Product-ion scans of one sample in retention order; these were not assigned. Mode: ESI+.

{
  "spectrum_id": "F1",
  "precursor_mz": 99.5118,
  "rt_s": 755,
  "moz": [78.9994, 88.0041, 88.9988, 90.0008, 97.0096, 98.0080],
  "I": [263, 435, 115, 74, 1000, 281]
}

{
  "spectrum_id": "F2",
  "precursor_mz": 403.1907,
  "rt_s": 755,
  "moz": [101.0683, 111.0691, 123.0384, 136.0874, 137.0538, 143.0031, 144.0792, 149.1331, 159.0371, 161.1297, 162.9959, 167.1133, 175.0380, 181.0544, 189.0443, 197.1151, 206.8927, 209.9095, 221.0109, 222.9848, 254.9798, 264.2390, 283.2646, 293.1292, 317.1191, 333.1035, 334.1161, 335.1251, 351.8196, 361.2350, 383.3219, 387.2307, 400.3996, 401.1853, 401.4156, 403.1944],
  "I": [121, 146, 356, 113, 146, 117, 155, 117, 113, 239, 134, 138, 138, 146, 117, 142, 138, 121, 201, 151, 130, 159, 121, 322, 205, 180, 226, 586, 125, 276, 138, 155, 272, 151, 159, 1000]
}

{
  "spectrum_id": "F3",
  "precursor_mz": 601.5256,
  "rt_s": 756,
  "moz": [81.0313, 117.9593, 121.0991, 123.0411, 163.1440, 173.1574, 181.0798, 197.0813, 205.0771, 212.9429, 242.0246, 243.1723, 254.1140, 263.1712, 286.1618, 298.1670, 327.0204, 327.1377, 345.2377, 348.2509, 370.7922, 371.1635, 379.0692, 435.2854, 444.1988, 477.9010, 524.3235, 541.2242, 581.1914, 583.2250, 598.2802, 598.4845, 599.2743, 599.3172, 599.4930, 601.5255],
  "I": [92, 61, 82, 102, 107, 65, 73, 61, 61, 73, 84, 71, 92, 65, 63, 77, 63, 69, 174, 75, 73, 75, 79, 63, 84, 84, 65, 75, 75, 63, 79, 132, 103, 69, 190, 1000]
}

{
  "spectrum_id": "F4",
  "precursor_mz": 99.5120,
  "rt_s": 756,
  "moz": [83.0472, 83.9950, 88.0045, 89.0018, 97.0092, 98.0045],
  "I": [86, 88, 769, 93, 1000, 371]
}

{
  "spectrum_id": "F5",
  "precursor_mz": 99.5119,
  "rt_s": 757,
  "moz": [78.9977, 79.9960, 84.9453, 84.9925, 88.0057, 89.0076, 93.0012, 97.0079, 98.0050],
  "I": [223, 70, 53, 80, 352, 80, 57, 1000, 234]
}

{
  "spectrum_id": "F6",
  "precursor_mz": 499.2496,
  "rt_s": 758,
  "moz": [80.9500, 121.0647, 121.0951, 123.0458, 124.9875, 153.0900, 163.9065, 169.0824, 195.1419, 213.0537, 222.1237, 230.2413, 237.0390, 239.1767, 245.0261, 251.1296, 253.1095, 259.0991, 282.1491, 284.8133, 307.0616, 351.1828, 365.1935, 367.1737, 369.1828, 411.1762, 425.2145, 426.9717, 478.9576, 496.2417, 496.3664, 496.4086, 496.8333, 497.2358, 497.2712, 499.2506],
  "I": [195, 155, 150, 239, 186, 177, 150, 173, 155, 168, 221, 168, 150, 146, 150, 234, 155, 177, 208, 146, 164, 181, 146, 155, 270, 155, 164, 155, 195, 150, 168, 208, 181, 500, 1000, 611]
}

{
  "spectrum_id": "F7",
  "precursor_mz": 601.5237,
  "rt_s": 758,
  "moz": [80.9455, 81.0680, 83.0111, 95.0877, 121.0999, 122.0700, 161.1367, 165.0923, 183.1000, 197.0766, 206.1295, 209.0829, 222.0567, 230.0022, 241.0760, 246.0899, 265.1139, 292.1233, 311.1361, 340.1434, 345.2414, 354.8476, 355.1542, 385.1744, 473.2272, 474.3358, 474.5781, 518.9520, 534.6750, 560.9869, 595.2836, 598.3580, 599.2823, 599.3121, 599.5122, 601.5320],
  "I": [55, 59, 76, 72, 72, 61, 107, 88, 76, 66, 64, 70, 63, 57, 61, 66, 87, 61, 90, 81, 215, 64, 70, 59, 76, 99, 64, 70, 57, 63, 66, 63, 147, 153, 118, 1000]
}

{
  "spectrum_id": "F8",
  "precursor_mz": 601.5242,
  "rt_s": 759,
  "moz": [90.9755, 95.0846, 109.0738, 125.0571, 137.0451, 164.0774, 179.0646, 181.1012, 197.0766, 209.1513, 237.1472, 239.0930, 248.9260, 261.2232, 276.1040, 277.1383, 282.2802, 293.1694, 299.0483, 319.2632, 323.1859, 345.2411, 349.1370, 363.7890, 389.1212, 395.1992, 433.3335, 512.6725, 530.8312, 557.3895, 589.2036, 598.3653, 598.6021, 599.3264, 599.4877, 601.5253],
  "I": [162, 92, 82, 134, 80, 82, 92, 82, 85, 89, 96, 106, 104, 118, 134, 146, 87, 94, 85, 113, 96, 179, 80, 80, 75, 85, 87, 89, 85, 78, 78, 106, 115, 278, 179, 1000]
}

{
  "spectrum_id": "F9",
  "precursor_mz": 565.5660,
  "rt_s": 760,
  "moz": [85.1001, 137.1377, 139.1073, 141.0961, 153.0602, 159.0629, 166.0589, 179.0664, 182.1248, 183.0541, 184.1236, 205.1253, 238.1145, 251.1674, 281.2980, 282.2824, 283.2865, 293.1455, 299.3054, 309.1297, 309.1684, 309.3316, 310.3098, 311.3102, 312.1492, 327.3336, 381.2960, 403.3044, 430.7943, 476.1199, 484.2981, 500.4932, 563.2825, 563.3875, 563.4240, 565.5624],
  "I": [55, 72, 55, 62, 64, 55, 58, 52, 64, 58, 62, 58, 58, 55, 151, 1000, 215, 61, 120, 120, 62, 236, 874, 102, 66, 128, 55, 55, 56, 62, 59, 56, 149, 146, 96, 919]
}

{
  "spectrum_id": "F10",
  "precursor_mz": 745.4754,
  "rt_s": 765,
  "moz": [97.1001, 111.0796, 123.0422, 148.9965, 157.0849, 170.9805, 219.1356, 229.0769, 237.1093, 253.1217, 262.2235, 265.2516, 295.1415, 307.1486, 323.1945, 324.1522, 325.2098, 329.1583, 339.2888, 383.1731, 438.2242, 443.2441, 465.2337, 467.2553, 469.2705, 487.2182, 600.5119, 601.5164, 615.4920, 624.5170, 685.5339, 742.5504, 742.7639, 743.3669, 743.4791, 745.4797],
  "I": [84, 108, 104, 607, 78, 140, 84, 104, 93, 76, 82, 123, 119, 76, 97, 78, 86, 84, 123, 86, 82, 97, 132, 168, 127, 99, 97, 246, 80, 82, 86, 89, 106, 97, 387, 1000]
}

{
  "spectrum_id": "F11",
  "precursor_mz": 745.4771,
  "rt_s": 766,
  "moz": [97.0613, 122.1053, 123.0410, 125.0609, 137.0551, 148.9955, 159.1121, 170.9759, 175.0435, 195.1012, 239.1275, 253.1003, 265.2523, 301.2169, 308.2944, 331.1652, 349.1978, 375.3421, 416.7756, 425.2085, 455.1426, 455.2198, 469.2784, 483.2760, 487.3493, 489.2345, 561.4967, 601.5352, 621.4808, 621.5091, 623.4897, 742.6210, 743.3800, 743.4668, 743.6048, 745.4728],
  "I": [58, 96, 166, 64, 65, 740, 64, 92, 62, 60, 119, 138, 62, 94, 301, 67, 60, 62, 71, 94, 64, 65, 80, 80, 64, 64, 60, 124, 62, 69, 64, 71, 96, 200, 62, 1000]
}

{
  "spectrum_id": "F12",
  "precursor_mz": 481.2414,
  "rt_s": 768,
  "moz": [109.1007, 123.0412, 138.1373, 154.0791, 155.0655, 163.1311, 167.0378, 177.0873, 193.0804, 197.0612, 219.2109, 221.0741, 221.1085, 223.0963, 237.1092, 239.0885, 243.0571, 251.0669, 252.0690, 255.1488, 259.1009, 261.1303, 269.0403, 270.0832, 293.1370, 297.1724, 311.0283, 313.1635, 315.1972, 337.1644, 342.1536, 368.1771, 421.2548, 441.1306, 479.2647, 479.3232],
  "I": [144, 712, 164, 136, 128, 148, 148, 192, 296, 164, 140, 200, 140, 272, 312, 148, 232, 1000, 412, 180, 144, 168, 160, 136, 192, 188, 136, 132, 152, 204, 152, 160, 136, 144, 348, 216]
}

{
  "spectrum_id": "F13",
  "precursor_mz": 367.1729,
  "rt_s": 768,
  "moz": [96.9550, 107.0468, 123.0407, 137.0591, 164.0855, 171.0280, 179.0445, 179.0603, 179.1435, 181.0849, 195.0446, 205.0828, 219.1367, 221.1209, 222.1162, 233.1153, 235.1160, 236.1319, 237.1084, 243.0662, 247.0884, 251.0889, 251.1236, 252.1312, 253.1452, 269.0915, 277.1825, 305.1414, 307.1290, 312.1566, 318.8111, 365.1386, 365.1933, 365.2245, 365.2748, 367.1761],
  "I": [167, 109, 268, 293, 218, 121, 138, 180, 130, 184, 146, 130, 155, 113, 134, 167, 193, 113, 393, 125, 176, 142, 284, 121, 134, 172, 117, 134, 234, 142, 130, 360, 397, 209, 138, 1000]
}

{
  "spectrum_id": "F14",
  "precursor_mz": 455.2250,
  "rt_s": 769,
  "moz": [80.9466, 121.0617, 123.0397, 136.0872, 137.0550, 137.1004, 158.0297, 164.0799, 181.0832, 187.0463, 191.0605, 193.0897, 195.0985, 197.0799, 199.0357, 215.8952, 226.9595, 229.0819, 237.1178, 267.1178, 269.1338, 270.3153, 277.9739, 285.8206, 291.0999, 309.1599, 312.8029, 325.1618, 327.1344, 329.1696, 359.9192, 363.2219, 382.8031, 453.2478, 453.3261, 455.2278],
  "I": [157, 304, 495, 196, 328, 186, 230, 177, 211, 172, 157, 255, 206, 299, 167, 152, 225, 250, 186, 211, 206, 216, 216, 172, 181, 147, 167, 177, 279, 260, 157, 172, 177, 574, 142, 1000]
}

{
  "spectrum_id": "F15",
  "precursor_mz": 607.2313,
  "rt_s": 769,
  "moz": [80.0223, 107.0480, 112.1166, 123.0445, 137.0553, 147.1181, 165.0535, 170.0514, 177.0885, 197.0832, 201.0898, 209.0766, 221.1187, 225.0793, 265.1423, 278.8387, 281.1352, 294.1695, 296.1604, 327.3309, 331.1497, 337.1165, 341.1416, 343.3171, 349.1419, 350.1441, 351.1458, 353.1634, 381.1446, 438.9248, 445.3318, 564.9974, 565.5563, 603.2968, 605.4069, 605.5635],
  "I": [153, 136, 145, 311, 213, 128, 145, 136, 226, 119, 170, 128, 119, 162, 128, 123, 123, 204, 174, 123, 123, 183, 123, 123, 1000, 562, 140, 145, 132, 149, 140, 123, 170, 123, 162, 132]
}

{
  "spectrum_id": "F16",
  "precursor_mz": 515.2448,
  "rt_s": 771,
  "moz": [82.9437, 93.0680, 123.0409, 132.9940, 137.0618, 137.0932, 138.0630, 139.0791, 140.0670, 156.9763, 161.0207, 162.0927, 191.0109, 193.0813, 197.0810, 206.9062, 209.0796, 212.2337, 237.1073, 244.9933, 256.1284, 259.0927, 283.2700, 310.2105, 339.1320, 385.1469, 433.9861, 480.9314, 489.8073, 507.7726, 512.2676, 512.5008, 513.1714, 513.2381, 513.2767, 515.2483],
  "I": [152, 152, 444, 179, 215, 220, 251, 220, 161, 157, 152, 193, 170, 152, 292, 175, 350, 157, 233, 161, 202, 430, 265, 247, 161, 161, 170, 170, 282, 157, 166, 466, 224, 619, 489, 1000]
}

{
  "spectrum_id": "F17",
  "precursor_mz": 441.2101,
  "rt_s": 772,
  "moz": [97.0596, 97.0995, 123.0392, 163.1481, 173.0260, 178.0928, 181.0851, 183.0717, 194.0569, 201.0965, 207.0939, 211.0973, 222.9807, 223.0957, 237.1105, 246.9921, 251.0827, 251.1306, 253.1029, 253.1434, 254.1398, 267.1232, 308.0185, 309.1263, 311.1457, 322.1709, 334.1775, 339.1143, 368.1499, 369.1815, 377.2911, 391.2112, 423.2459, 426.9916, 439.2202, 441.2111],
  "I": [219, 132, 321, 158, 125, 128, 132, 249, 158, 151, 128, 121, 125, 196, 453, 128, 125, 241, 294, 128, 132, 170, 140, 113, 215, 162, 113, 136, 125, 117, 132, 158, 147, 113, 324, 1000]
}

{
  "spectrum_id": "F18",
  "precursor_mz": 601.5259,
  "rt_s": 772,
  "moz": [114.0691, 119.0883, 125.0539, 143.0654, 165.0468, 180.9160, 191.0699, 193.0187, 193.0709, 221.1825, 239.0863, 247.2456, 277.1023, 279.2067, 280.1386, 311.1528, 323.1483, 325.1323, 327.1764, 328.9692, 334.2346, 345.2401, 346.2646, 346.3117, 347.2621, 349.1526, 401.1765, 404.2518, 473.2964, 475.4406, 499.5918, 580.7379, 598.4699, 599.2510, 599.3402, 601.5211],
  "I": [90, 96, 183, 88, 85, 138, 85, 98, 104, 93, 109, 93, 104, 88, 104, 120, 152, 88, 85, 96, 93, 314, 85, 88, 98, 96, 85, 88, 90, 88, 112, 98, 98, 88, 186, 1000]
}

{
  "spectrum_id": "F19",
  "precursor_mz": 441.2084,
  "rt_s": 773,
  "moz": [95.0896, 121.0630, 123.0420, 137.0585, 140.9830, 163.0806, 177.0898, 179.1010, 193.0956, 197.0802, 209.1193, 222.0888, 224.0947, 227.0875, 231.9989, 238.1093, 238.1572, 240.2390, 252.0936, 253.1042, 254.1052, 262.1516, 269.1348, 273.1802, 279.1249, 283.0746, 293.1329, 361.0560, 362.2398, 376.2218, 403.2313, 419.9790, 438.2535, 439.2024, 439.2288, 441.2147],
  "I": [111, 102, 255, 102, 105, 96, 150, 171, 105, 129, 120, 99, 123, 150, 96, 99, 105, 126, 99, 210, 102, 111, 102, 114, 135, 105, 165, 108, 102, 108, 126, 105, 99, 309, 321, 1000]
}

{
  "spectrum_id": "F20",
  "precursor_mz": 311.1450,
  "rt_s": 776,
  "moz": [109.1031, 113.0949, 123.0395, 123.1172, 124.0448, 137.0586, 153.0567, 167.0309, 179.1090, 182.0769, 184.9908, 189.0214, 194.0885, 195.1018, 203.0372, 208.0963, 215.0731, 221.1262, 237.0757, 237.1080, 242.9017, 250.0665, 251.0997, 253.2105, 255.1077, 257.0843, 258.0888, 268.1459, 269.0800, 270.0662, 271.1280, 272.9728, 293.1702, 309.1309, 309.1712, 311.1438],
  "I": [210, 131, 247, 96, 113, 189, 124, 110, 113, 113, 117, 137, 127, 137, 120, 89, 113, 120, 137, 347, 127, 127, 86, 158, 110, 137, 117, 124, 155, 103, 127, 127, 120, 619, 107, 1000]
}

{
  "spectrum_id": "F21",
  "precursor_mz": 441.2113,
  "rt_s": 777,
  "moz": [80.0266, 101.0723, 113.0588, 123.0431, 137.0559, 164.0766, 177.0899, 179.0704, 181.0833, 184.9010, 185.0871, 189.0438, 189.0874, 190.9035, 193.0829, 223.1321, 235.9462, 237.1095, 239.1288, 252.0846, 271.1166, 301.1629, 307.1919, 309.1597, 311.1513, 311.1893, 311.7806, 335.1780, 384.0643, 401.0356, 403.1934, 438.2102, 439.1570, 439.1911, 439.2350, 441.2125],
  "I": [143, 143, 239, 313, 127, 127, 220, 282, 386, 151, 154, 174, 151, 135, 266, 158, 158, 228, 259, 158, 127, 143, 127, 208, 402, 131, 189, 182, 143, 147, 224, 247, 158, 475, 591, 1000]
}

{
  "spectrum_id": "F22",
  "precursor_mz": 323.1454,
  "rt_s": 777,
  "moz": [121.0593, 123.0437, 159.0452, 164.1542, 181.0823, 183.0840, 187.9553, 193.0832, 202.0606, 209.0795, 211.0764, 217.0489, 221.1188, 223.1150, 227.0706, 228.0739, 231.0636, 233.1449, 235.1280, 235.1715, 239.0700, 241.0465, 243.8815, 255.0626, 265.0765, 265.1023, 271.1046, 281.0796, 282.0771, 295.1324, 297.1102, 299.0874, 311.1263, 321.1375, 321.1682, 323.1475],
  "I": [163, 163, 143, 190, 187, 143, 147, 182, 143, 135, 282, 147, 187, 147, 361, 139, 163, 159, 246, 147, 889, 409, 198, 425, 147, 163, 266, 925, 282, 139, 885, 433, 298, 282, 516, 1000]
}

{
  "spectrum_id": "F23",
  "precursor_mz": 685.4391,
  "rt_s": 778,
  "moz": [84.0893, 118.9957, 123.0431, 148.9930, 153.0506, 161.0912, 181.0833, 182.0887, 193.0865, 193.1218, 209.0794, 237.1175, 265.1065, 281.1350, 285.1690, 287.0836, 299.2578, 309.1719, 321.1223, 323.1449, 327.8217, 354.1653, 381.1876, 390.9825, 457.1998, 463.0845, 486.0869, 515.4613, 565.2831, 581.5308, 582.2725, 583.5111, 621.3964, 683.2816, 683.3648, 685.4336],
  "I": [78, 75, 160, 136, 80, 111, 238, 148, 82, 75, 247, 78, 80, 85, 115, 94, 92, 94, 85, 101, 78, 85, 118, 101, 92, 75, 78, 80, 80, 78, 85, 78, 78, 99, 233, 1000]
}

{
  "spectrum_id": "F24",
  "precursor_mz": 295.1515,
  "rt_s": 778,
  "moz": [83.0842, 95.0466, 123.0409, 123.0831, 124.0349, 125.0181, 145.9799, 165.0849, 177.0959, 179.0660, 193.0721, 193.1226, 195.0965, 213.0424, 217.0293, 223.0621, 223.0809, 231.1007, 233.1192, 236.1360, 237.1140, 243.2101, 249.0850, 249.1109, 254.1330, 256.2582, 259.0243, 286.0124, 293.1092, 293.1310, 293.1694, 293.1952, 295.1542],
  "I": [143, 102, 117, 89, 127, 73, 105, 130, 127, 89, 102, 111, 187, 95, 102, 105, 121, 159, 105, 89, 79, 73, 133, 67, 73, 67, 57, 86, 73, 136, 92, 86, 1000]
}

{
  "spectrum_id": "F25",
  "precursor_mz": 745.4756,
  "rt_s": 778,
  "moz": [81.0696, 111.0798, 123.0514, 124.9381, 148.9969, 166.0610, 179.0674, 197.1126, 209.0759, 211.0100, 224.1467, 248.0389, 275.0835, 282.8434, 299.1920, 300.0679, 301.2100, 308.2887, 335.0929, 384.2100, 384.7838, 428.1476, 429.3035, 465.2285, 467.2595, 489.2475, 491.2633, 563.5421, 576.2009, 597.4891, 617.4474, 743.3992, 743.4653, 743.5812, 743.6426, 745.4722],
  "I": [38, 45, 41, 52, 242, 40, 58, 42, 49, 85, 47, 47, 38, 38, 39, 52, 59, 39, 52, 47, 42, 41, 42, 120, 79, 53, 42, 47, 45, 54, 60, 86, 180, 103, 70, 1000]
}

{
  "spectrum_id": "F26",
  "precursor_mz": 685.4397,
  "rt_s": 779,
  "moz": [82.9440, 117.9594, 123.0396, 137.0543, 144.0973, 162.9052, 179.0660, 181.0827, 221.0774, 226.2514, 252.1233, 252.8925, 253.1042, 278.1375, 279.1551, 295.1118, 309.1324, 311.1505, 311.7995, 346.0654, 349.2111, 383.1729, 385.2587, 397.0308, 403.0660, 417.2367, 468.4322, 479.1638, 489.2475, 497.2252, 545.4463, 619.3943, 629.5490, 683.2960, 683.5196, 685.4387],
  "I": [86, 88, 83, 139, 86, 103, 122, 120, 127, 90, 100, 103, 130, 83, 83, 122, 86, 115, 83, 90, 83, 98, 86, 103, 103, 98, 103, 98, 95, 88, 83, 103, 93, 120, 120, 1000]
}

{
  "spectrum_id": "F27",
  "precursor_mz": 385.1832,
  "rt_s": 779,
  "moz": [82.9466, 95.0104, 123.0417, 125.0185, 137.0345, 137.0587, 137.0965, 165.0509, 166.1007, 171.0536, 183.0628, 188.0183, 197.0775, 204.1112, 209.1161, 212.1281, 213.0535, 215.0177, 223.0975, 232.9892, 237.1019, 243.1564, 253.1053, 255.1300, 273.0870, 295.1523, 324.3272, 325.1568, 327.1738, 328.1692, 347.2936, 350.2906, 360.8572, 383.1665, 383.1937, 385.1844],
  "I": [141, 108, 494, 108, 154, 407, 137, 129, 104, 108, 199, 141, 253, 149, 104, 166, 116, 129, 261, 112, 125, 116, 382, 282, 166, 120, 137, 145, 116, 120, 116, 104, 141, 946, 502, 1000]
}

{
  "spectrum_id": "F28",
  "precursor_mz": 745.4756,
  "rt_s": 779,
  "moz": [95.0828, 111.1172, 123.0764, 132.9853, 148.9981, 167.1395, 170.9785, 185.9844, 193.0867, 197.0812, 209.0838, 209.1141, 211.0936, 263.2535, 293.1719, 307.2793, 308.3022, 369.1774, 383.1785, 383.2004, 397.1710, 409.2122, 467.2593, 469.2766, 515.0943, 569.5230, 617.4378, 621.4986, 623.5130, 742.3786, 742.4424, 743.3533, 743.4603, 743.6225, 743.8640, 745.4799],
  "I": [105, 119, 81, 63, 427, 75, 201, 72, 60, 107, 77, 96, 59, 65, 60, 63, 65, 59, 78, 74, 63, 83, 74, 59, 68, 59, 93, 59, 66, 66, 122, 74, 321, 104, 72, 1000]
}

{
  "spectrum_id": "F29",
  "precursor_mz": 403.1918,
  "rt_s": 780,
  "moz": [96.9200, 123.0439, 133.1043, 137.0536, 138.0569, 147.0385, 169.0923, 176.0737, 179.0742, 192.0681, 197.1228, 209.1576, 211.0503, 213.0458, 223.0596, 235.0688, 235.1356, 239.2351, 245.0805, 253.1146, 253.1567, 259.1747, 277.1408, 334.1188, 335.1314, 337.1483, 341.2030, 345.2324, 355.1914, 361.1705, 375.2803, 387.3228, 401.1729, 401.2181, 401.2843, 403.1921],
  "I": [104, 285, 122, 122, 271, 115, 118, 142, 163, 118, 156, 191, 104, 125, 135, 125, 104, 226, 115, 132, 122, 153, 122, 253, 417, 118, 125, 122, 111, 122, 122, 125, 399, 257, 156, 1000]
}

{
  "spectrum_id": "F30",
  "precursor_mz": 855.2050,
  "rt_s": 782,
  "moz": [123.0414, 147.0028, 165.0808, 207.0326, 222.0811, 223.0680, 225.0419, 226.0419, 227.0196, 237.1109, 250.9659, 253.0666, 267.0077, 273.1054, 281.0481, 283.0420, 285.0130, 286.0094, 295.1479, 299.0619, 300.0632, 341.0182, 355.0692, 356.0743, 356.2183, 357.0728, 358.0607, 359.0229, 371.0999, 372.1017, 373.1003, 441.2068, 445.1242, 447.1154, 851.5865, 855.2040],
  "I": [28, 27, 22, 43, 22, 49, 20, 29, 22, 48, 24, 20, 32, 22, 53, 27, 37, 25, 28, 52, 28, 41, 139, 71, 27, 100, 49, 50, 101, 86, 85, 26, 53, 32, 32, 1000]
}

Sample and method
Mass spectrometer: maXis 4G
This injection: method: maXis 4G LC-MS; run type: blank
Title: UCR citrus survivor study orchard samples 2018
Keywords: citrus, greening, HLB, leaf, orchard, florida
